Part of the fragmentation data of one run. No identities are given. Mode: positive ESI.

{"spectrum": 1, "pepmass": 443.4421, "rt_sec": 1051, "peakList": [[174.9467, 38], [261.0636, 100], [271.1064, 52], [272.1380, 31], [287.1464, 55], [287.7729, 26], [306.7989, 31], [315.1499, 72], [316.1848, 36], [329.2405, 43], [337.0855, 42], [385.2170, 48], [387.3399, 27], [395.2563, 27], [397.1844, 28], [398.4094, 29], [399.2342, 62], [403.1824, 45], [422.2518, 33], [425.2596, 39], [427.1613, 34], [441.3882, 27]]}

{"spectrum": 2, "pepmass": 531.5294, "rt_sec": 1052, "peakList": [[349.1661, 100], [403.1324, 18], [411.2517, 20], [433.3051, 19], [452.4404, 15], [457.4619, 17], [470.2094, 14], [473.2876, 24], [474.3853, 23], [485.2352, 49], [486.2793, 27], [487.3104, 34], [489.3344, 39], [500.3981, 19], [503.2624, 15], [511.4179, 23], [512.3268, 29], [513.4363, 22], [514.2941, 20], [515.3271, 46], [516.2744, 27], [529.3826, 54]]}

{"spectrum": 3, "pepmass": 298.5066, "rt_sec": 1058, "peakList": [[122.0520, 23], [128.1483, 35], [153.1466, 12], [155.1156, 36], [171.1780, 64], [198.9896, 10], [208.1139, 12], [210.0863, 52], [219.1155, 30], [225.1393, 20], [239.0844, 15], [241.0531, 12], [242.0845, 53], [251.1775, 23], [252.8541, 24], [253.0605, 55], [253.2109, 17], [255.0533, 33], [256.3038, 49], [273.8383, 37], [279.0936, 45], [279.9558, 100]]}

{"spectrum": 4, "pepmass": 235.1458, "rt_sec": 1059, "peakList": [[119.1413, 10], [131.1028, 36], [139.0460, 10], [144.0813, 17], [147.1162, 38], [151.1478, 26], [157.1267, 36], [159.1199, 94], [161.0945, 21], [165.0729, 8], [175.1154, 72], [176.0798, 27], [179.1287, 13], [185.0995, 46], [189.1093, 100], [191.1161, 70], [193.0881, 13], [202.0336, 9], [203.0893, 58], [205.0786, 10], [207.1105, 32], [217.0919, 30]]}

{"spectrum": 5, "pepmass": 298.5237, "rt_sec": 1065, "peakList": [[123.0842, 27], [180.0842, 21], [187.0532, 37], [198.9077, 42], [206.8032, 24], [252.7646, 49], [255.9380, 60], [261.3029, 35], [268.8738, 100], [271.8345, 33], [280.0241, 20], [281.1778, 43], [289.3031, 19], [290.0218, 31], [290.8051, 22], [292.7795, 21], [296.9164, 26]]}

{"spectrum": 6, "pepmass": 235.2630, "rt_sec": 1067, "peakList": [[119.0866, 14], [131.1623, 22], [139.0864, 10], [144.0466, 15], [147.0966, 65], [157.1170, 62], [159.1135, 98], [161.0601, 11], [162.0206, 9], [175.0945, 63], [176.0988, 39], [179.0361, 18], [185.0708, 63], [187.1946, 8], [189.1333, 100], [191.0994, 81], [193.1167, 36], [203.1094, 75], [205.1029, 9], [206.0232, 8], [207.1189, 35], [217.0977, 32]]}

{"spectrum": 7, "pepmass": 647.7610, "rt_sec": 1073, "peakList": [[189.1763, 4], [235.0993, 17], [272.9392, 4], [291.0237, 8], [292.1038, 5], [329.1695, 16], [347.1334, 16], [385.2240, 35], [386.2554, 11], [423.1593, 3], [441.2721, 100], [442.2470, 27], [443.2472, 3], [535.3606, 6], [591.3522, 44], [592.3073, 17], [593.3332, 4], [601.1824, 4], [603.2616, 10], [624.0494, 3], [629.2328, 7], [630.2686, 8]]}

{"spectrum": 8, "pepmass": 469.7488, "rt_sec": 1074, "peakList": [[299.8667, 30], [327.7780, 37], [328.2368, 32], [329.1888, 67], [335.2411, 32], [336.1929, 43], [337.1559, 53], [338.1520, 51], [339.1500, 100], [341.1311, 49], [386.2279, 46], [406.2577, 41], [411.7381, 33], [420.2098, 35], [426.7534, 49], [427.2497, 33], [441.3183, 65], [447.2885, 33], [449.2573, 50], [449.9173, 32], [451.3991, 51], [462.5153, 32]]}

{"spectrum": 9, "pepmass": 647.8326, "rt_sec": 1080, "peakList": [[235.0199, 12], [273.0880, 4], [291.0622, 9], [329.1115, 13], [347.1359, 20], [385.2276, 32], [386.2047, 6], [403.1616, 6], [423.1898, 4], [441.2601, 100], [442.2324, 18], [443.3730, 4], [535.2889, 11], [536.3331, 4], [557.2573, 4], [591.3748, 30], [592.3336, 10], [603.3029, 13], [604.2083, 4], [619.3017, 3], [624.6163, 3], [629.3088, 8]]}

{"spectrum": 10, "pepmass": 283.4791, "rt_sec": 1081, "peakList": [[184.0357, 100], [185.0509, 5], [202.0020, 51], [203.0313, 19], [205.0262, 4], [208.1068, 3], [211.0578, 4], [211.8536, 7], [219.9581, 11], [220.9898, 9], [222.1803, 3], [241.8293, 6], [243.8662, 4], [247.1760, 13], [258.9140, 4], [259.8365, 8], [260.2480, 4], [260.8374, 4], [261.8047, 4], [264.1991, 6], [265.2761, 9], [265.9897, 4]]}

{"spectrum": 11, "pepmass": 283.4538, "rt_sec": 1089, "peakList": [[165.2151, 9], [177.2167, 10], [184.0008, 100], [191.1656, 7], [201.9958, 55], [202.9762, 36], [204.8717, 12], [209.7729, 7], [211.0797, 8], [212.2707, 10], [219.8477, 7], [221.0028, 16], [241.8324, 23], [247.2379, 29], [259.8679, 33], [260.8104, 11], [261.7723, 15], [264.1437, 8], [265.1866, 49], [265.8294, 9], [273.8322, 9], [279.7724, 9]]}

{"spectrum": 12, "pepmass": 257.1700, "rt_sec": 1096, "peakList": [[140.9591, 21], [206.1923, 24], [210.9856, 25], [213.1146, 71], [214.8162, 28], [231.8966, 83], [233.8250, 100], [235.9282, 50], [236.8830, 28], [237.1628, 23], [238.0307, 36], [239.8408, 26], [240.0113, 21], [241.9099, 78], [251.7958, 52]]}

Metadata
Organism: Fungi
Mass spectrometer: amaZon X
Preparation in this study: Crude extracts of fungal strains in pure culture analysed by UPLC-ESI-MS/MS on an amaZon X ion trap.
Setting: root endosphere isolate
Method: UPLC-ESI-MS/MS, amaZon X
Material: crude extract of pure fungal culture
Project: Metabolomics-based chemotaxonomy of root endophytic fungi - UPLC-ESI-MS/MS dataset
